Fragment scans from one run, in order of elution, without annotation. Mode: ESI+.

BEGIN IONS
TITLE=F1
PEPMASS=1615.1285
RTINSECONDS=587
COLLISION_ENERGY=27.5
124.9999 4
146.9823 21
184.0740 100
198.0895 3
386.5767 2
414.6149 2
597.4900 3
618.0750 2
623.5051 9
624.5067 8
635.5052 8
636.5114 3
646.5599 4
647.5044 9
648.5112 11
673.5155 4
674.5204 2
747.4995 6
770.5437 4
772.5105 3
806.5738 5
831.5792 3
843.0940 2
1123.8921 3
END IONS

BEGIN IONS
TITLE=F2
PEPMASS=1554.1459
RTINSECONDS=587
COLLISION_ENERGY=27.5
124.9999 3
184.0740 100
185.0771 4
317.2628 3
497.9996 3
796.5879 4
1108.4822 4
END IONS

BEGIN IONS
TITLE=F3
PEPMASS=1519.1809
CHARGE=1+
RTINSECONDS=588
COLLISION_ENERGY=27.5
172.4832 4
184.0740 100
378.3660 5
409.8305 5
526.9706 4
670.8817 5
761.8313 5
984.3032 5
END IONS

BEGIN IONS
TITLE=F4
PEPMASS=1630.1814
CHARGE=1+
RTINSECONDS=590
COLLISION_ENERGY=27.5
125.0000 5
184.0740 100
185.0778 6
198.0896 2
507.6535 2
646.5573 2
END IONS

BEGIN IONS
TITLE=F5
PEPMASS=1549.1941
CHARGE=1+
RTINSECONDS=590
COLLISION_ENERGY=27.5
125.0000 3
184.0740 100
207.4851 2
248.2494 2
464.3422 3
1089.3988 3
1112.6038 3
END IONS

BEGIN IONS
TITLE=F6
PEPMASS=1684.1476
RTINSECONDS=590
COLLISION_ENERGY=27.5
124.9995 3
136.9786 2
146.9821 11
184.0740 100
205.5581 3
231.9965 3
244.1530 3
249.1350 3
268.0978 4
365.6054 4
411.1584 4
414.2791 5
610.7634 5
636.5060 5
646.5543 11
770.5448 10
END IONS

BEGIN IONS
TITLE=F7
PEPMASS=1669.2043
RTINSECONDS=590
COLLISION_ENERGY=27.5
125.0001 3
146.9819 10
184.0739 100
185.0771 4
204.1241 3
299.7793 3
304.0135 2
372.6812 3
423.6588 4
443.6047 3
447.5919 3
473.2560 3
623.5049 5
635.5045 5
646.5580 8
675.5198 3
725.2528 4
747.5005 4
END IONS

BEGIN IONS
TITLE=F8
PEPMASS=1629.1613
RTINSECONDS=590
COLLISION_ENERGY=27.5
146.9817 31
184.0739 100
198.0893 8
279.1300 7
601.5278 11
611.4976 9
623.5004 11
635.5076 24
636.5030 38
637.5124 10
646.5543 14
647.5430 11
649.5198 24
673.5168 11
674.5204 9
754.8662 9
759.5007 15
1379.7054 10
END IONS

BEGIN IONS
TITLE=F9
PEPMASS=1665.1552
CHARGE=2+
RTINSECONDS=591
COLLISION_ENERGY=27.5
260.0615 10
285.7972 11
304.7973 13
434.2742 14
441.1345 14
478.0723 15
646.5569 73
647.4997 46
647.5753 39
648.5042 17
672.4023 13
673.5203 100
674.5229 43
760.1297 15
770.5531 47
771.5433 40
772.5054 19
797.5173 41
798.5212 35
829.6258 35
830.5758 35
831.5860 21
856.5894 37
857.5877 40
1118.0641 19
1370.6964 17
END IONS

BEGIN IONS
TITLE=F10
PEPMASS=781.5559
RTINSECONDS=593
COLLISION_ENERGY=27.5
81.0700 4
86.0968 29
87.1000 5
91.9488 4
91.9548 4
95.0860 4
97.1011 3
109.1017 3
111.9676 3
115.0171 2
123.1164 3
123.8865 2
136.1671 2
146.9823 100
147.9854 4
184.0739 52
185.0777 6
188.0081 3
344.7357 3
412.3710 3
447.9258 3
575.5024 4
576.5103 17
597.4887 12
598.4907 48
606.3076 3
722.4832 8
764.8981 3
END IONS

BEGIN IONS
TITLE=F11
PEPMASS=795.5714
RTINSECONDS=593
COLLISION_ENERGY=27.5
83.0859 2
86.0967 23
87.0996 2
91.9528 18
95.0861 5
146.9822 63
147.9854 3
170.0587 3
184.0740 100
185.0773 9
186.0787 5
262.2652 2
503.3408 3
590.5242 10
611.5051 3
612.5048 22
626.5212 5
735.6728 3
736.5013 5
END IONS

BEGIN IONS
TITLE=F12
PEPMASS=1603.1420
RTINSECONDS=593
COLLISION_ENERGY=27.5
125.0005 2
146.9822 16
184.0740 100
198.0898 2
414.6435 3
459.1962 3
527.8465 3
601.5275 3
603.4451 3
611.5038 3
623.5054 11
624.5098 7
635.5070 10
636.5038 9
646.5558 6
759.4955 6
794.5649 4
818.5599 4
819.5645 4
830.0042 4
END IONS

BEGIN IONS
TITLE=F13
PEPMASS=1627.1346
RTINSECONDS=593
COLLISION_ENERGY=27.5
146.9820 85
148.6650 11
182.2100 11
184.0743 80
198.0904 18
407.4043 17
549.6525 15
613.5275 15
635.5020 100
636.5021 75
646.5582 91
647.4963 37
647.5757 41
648.5146 44
759.4935 26
760.5032 25
770.5491 39
771.5490 50
772.5441 25
1014.1279 18
END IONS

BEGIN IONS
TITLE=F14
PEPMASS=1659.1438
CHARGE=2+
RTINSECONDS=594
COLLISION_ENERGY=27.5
257.0048 47
308.0959 52
454.7006 55
596.1727 51
615.7527 58
635.5027 62
646.5604 99
648.5085 61
770.5504 100
796.5875 94
2846.0437 80
END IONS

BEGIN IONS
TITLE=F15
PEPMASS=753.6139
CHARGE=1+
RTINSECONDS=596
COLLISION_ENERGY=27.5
86.0966 3
184.0740 100
END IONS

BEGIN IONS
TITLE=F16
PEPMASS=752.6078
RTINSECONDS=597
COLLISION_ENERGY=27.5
86.0967 4
184.0740 100
END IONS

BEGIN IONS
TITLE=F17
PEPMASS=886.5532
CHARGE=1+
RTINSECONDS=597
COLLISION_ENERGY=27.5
86.0968 19
91.9476 4
91.9538 7
115.1258 2
146.9823 24
182.9141 2
184.0740 100
207.0589 3
248.7622 3
283.0197 37
284.0233 5
284.7460 2
327.2921 3
548.2363 3
604.5385 4
635.5037 47
744.9739 2
759.4939 13
818.5643 7
END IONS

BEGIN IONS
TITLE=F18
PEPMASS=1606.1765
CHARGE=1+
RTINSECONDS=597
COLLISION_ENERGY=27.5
118.3316 2
124.9993 2
139.2934 2
146.9813 6
154.1810 2
155.4598 3
184.0739 100
185.0764 6
388.6028 4
416.3578 4
472.5340 5
570.4376 4
635.5036 7
646.5490 6
656.6578 4
670.2976 5
798.8998 6
1011.6620 6
1064.8566 5
END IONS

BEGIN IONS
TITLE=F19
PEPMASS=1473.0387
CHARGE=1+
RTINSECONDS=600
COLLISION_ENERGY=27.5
116.8704 3
127.0257 3
184.0740 100
185.0772 5
810.4884 6
END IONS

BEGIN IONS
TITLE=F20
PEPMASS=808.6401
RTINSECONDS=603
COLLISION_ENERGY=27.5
86.0967 4
184.0740 100
185.0775 3
END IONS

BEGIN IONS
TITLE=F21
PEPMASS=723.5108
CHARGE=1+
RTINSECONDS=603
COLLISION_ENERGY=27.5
55.0290 6
57.0699 2
60.0561 3
439.2044 17
495.2675 100
551.3302 80
607.3928 35
663.4552 6
END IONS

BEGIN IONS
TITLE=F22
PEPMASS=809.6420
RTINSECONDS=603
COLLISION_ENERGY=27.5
86.0967 4
184.0740 100
185.0775 14
END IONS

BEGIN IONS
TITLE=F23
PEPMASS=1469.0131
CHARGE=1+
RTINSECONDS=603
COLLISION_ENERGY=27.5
146.9821 58
184.0741 31
191.2115 9
463.2074 9
601.5161 21
623.5033 100
636.0363 9
645.9446 12
747.4932 26
806.5652 28
837.6190 11
866.7643 11
912.0978 9
END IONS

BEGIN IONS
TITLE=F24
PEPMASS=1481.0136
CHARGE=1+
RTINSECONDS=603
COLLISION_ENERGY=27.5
146.9820 61
184.0734 78
185.0781 12
334.6781 14
413.3489 14
546.4021 12
633.5288 18
634.5250 19
635.5026 100
718.8214 14
757.5050 38
758.5173 38
759.4984 44
818.5701 20
END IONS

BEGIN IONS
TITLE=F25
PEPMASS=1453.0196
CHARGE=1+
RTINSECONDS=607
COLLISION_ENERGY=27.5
146.9830 35
585.5276 15
607.5092 50
731.4995 100
790.5714 25
1318.2866 9
END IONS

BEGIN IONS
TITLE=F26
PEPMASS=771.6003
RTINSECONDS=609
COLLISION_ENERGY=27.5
86.0967 4
184.0740 100
185.0776 26
186.0785 20
187.0814 3
END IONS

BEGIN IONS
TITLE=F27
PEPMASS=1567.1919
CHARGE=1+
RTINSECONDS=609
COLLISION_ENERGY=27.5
124.9998 3
146.9817 3
184.0740 100
185.0773 6
611.5092 3
END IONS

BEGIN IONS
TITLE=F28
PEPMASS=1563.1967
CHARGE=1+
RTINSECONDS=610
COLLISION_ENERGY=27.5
124.9997 2
146.9817 4
184.0739 100
185.0772 5
198.0894 2
611.5076 3
731.5088 3
END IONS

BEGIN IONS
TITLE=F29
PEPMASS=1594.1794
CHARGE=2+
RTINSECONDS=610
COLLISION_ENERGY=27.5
262.6003 15
267.3967 15
309.6376 16
393.5281 19
589.5272 21
596.8202 18
607.5054 27
611.5023 38
612.5015 22
623.5087 25
633.5226 38
649.5206 40
731.5019 57
735.4968 41
757.5197 61
758.5385 28
773.5064 31
784.5801 81
790.5713 23
791.5851 29
794.5797 39
795.5953 27
810.6119 100
816.5950 59
817.6002 27
832.5716 34
870.1024 20
1139.4130 22
1594.1847 31
END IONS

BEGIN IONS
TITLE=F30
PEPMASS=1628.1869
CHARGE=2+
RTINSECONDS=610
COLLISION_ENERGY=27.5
633.5294 48
634.5306 28
649.5194 83
650.5243 52
673.5121 26
731.4991 44
735.4944 31
757.5130 100
758.5253 78
773.5112 48
774.5126 50
816.5879 60
817.5827 26
832.5865 37
833.5923 61
END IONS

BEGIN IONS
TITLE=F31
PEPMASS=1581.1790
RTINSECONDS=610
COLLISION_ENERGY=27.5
125.0000 3
146.9822 8
184.0739 100
185.0774 10
186.0782 3
198.0896 2
607.5149 2
611.4995 2
649.5268 2
732.5071 3
757.5131 2
790.5779 2
END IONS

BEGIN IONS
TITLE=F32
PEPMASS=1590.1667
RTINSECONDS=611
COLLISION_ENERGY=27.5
125.0004 3
146.9822 13
184.0739 100
185.0771 6
198.0904 3
352.1649 2
608.5118 2
611.5045 6
612.5085 4
623.5078 6
634.5259 4
649.5181 8
650.5240 3
731.5109 4
735.4938 3
757.5169 6
758.5239 2
773.5181 3
806.5730 3
1028.2861 3
1034.2491 3
1046.9835 3
END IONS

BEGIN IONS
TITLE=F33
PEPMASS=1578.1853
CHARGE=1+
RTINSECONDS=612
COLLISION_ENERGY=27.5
125.0000 3
146.9823 4
184.0740 100
END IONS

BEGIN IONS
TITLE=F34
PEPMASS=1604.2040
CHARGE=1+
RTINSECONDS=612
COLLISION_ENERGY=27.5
125.0000 3
146.9825 5
184.0740 100
185.0778 6
611.5084 2
649.5233 5
650.5283 2
END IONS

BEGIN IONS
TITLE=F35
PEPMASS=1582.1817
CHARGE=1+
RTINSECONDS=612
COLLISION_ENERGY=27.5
124.9997 2
146.9817 3
184.0739 100
649.5184 3
810.6085 2
END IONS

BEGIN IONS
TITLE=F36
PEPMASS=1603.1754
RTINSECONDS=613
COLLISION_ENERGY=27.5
146.9817 13
184.0740 100
185.0774 5
198.0907 4
204.8130 3
261.7557 3
287.9922 3
324.8650 3
432.8539 3
529.7108 4
576.5153 3
607.5186 3
611.5012 4
618.3129 3
623.5072 5
649.5201 14
650.5200 7
731.5067 5
735.5068 4
794.5748 4
843.7408 4
1073.0760 4
1136.2557 4
END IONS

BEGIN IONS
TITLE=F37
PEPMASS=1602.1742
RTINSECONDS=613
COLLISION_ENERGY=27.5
124.9998 3
146.9822 19
184.0740 100
203.9862 3
212.9819 3
245.3958 3
280.8003 3
526.7273 4
618.9689 4
623.5108 7
633.5232 4
649.5192 7
728.5710 4
731.5033 4
732.5087 7
794.5742 4
832.5953 4
1465.1886 4
END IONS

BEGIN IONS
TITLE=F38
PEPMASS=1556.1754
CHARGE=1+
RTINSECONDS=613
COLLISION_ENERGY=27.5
146.9818 5
184.0740 100
185.0771 3
198.0893 2
216.9586 2
323.5963 2
400.9826 2
411.6955 2
460.8298 2
649.5207 10
693.2328 3
773.5082 4
986.0738 3
END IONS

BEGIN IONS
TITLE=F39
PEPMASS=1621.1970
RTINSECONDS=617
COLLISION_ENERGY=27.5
124.9999 2
146.9816 6
184.0740 100
185.0779 9
186.0773 2
198.0893 2
426.9654 2
673.5226 7
797.5197 2
996.3257 2
1325.1337 2
END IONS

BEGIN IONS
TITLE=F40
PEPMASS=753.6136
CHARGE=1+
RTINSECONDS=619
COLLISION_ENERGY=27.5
86.0967 10
146.9823 6
184.0740 100
570.5240 25
694.5177 7
END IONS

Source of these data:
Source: Mus musculus
Instrument: Thermo Q Exactive Orbitrap
Study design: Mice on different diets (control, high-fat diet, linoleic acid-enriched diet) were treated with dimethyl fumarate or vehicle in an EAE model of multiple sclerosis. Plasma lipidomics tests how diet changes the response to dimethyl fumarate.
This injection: medium: high-fat diet; material: blood plasma; treatment: dimethyl fumarate; sample source: Plasma; diet: HFD
Dataset: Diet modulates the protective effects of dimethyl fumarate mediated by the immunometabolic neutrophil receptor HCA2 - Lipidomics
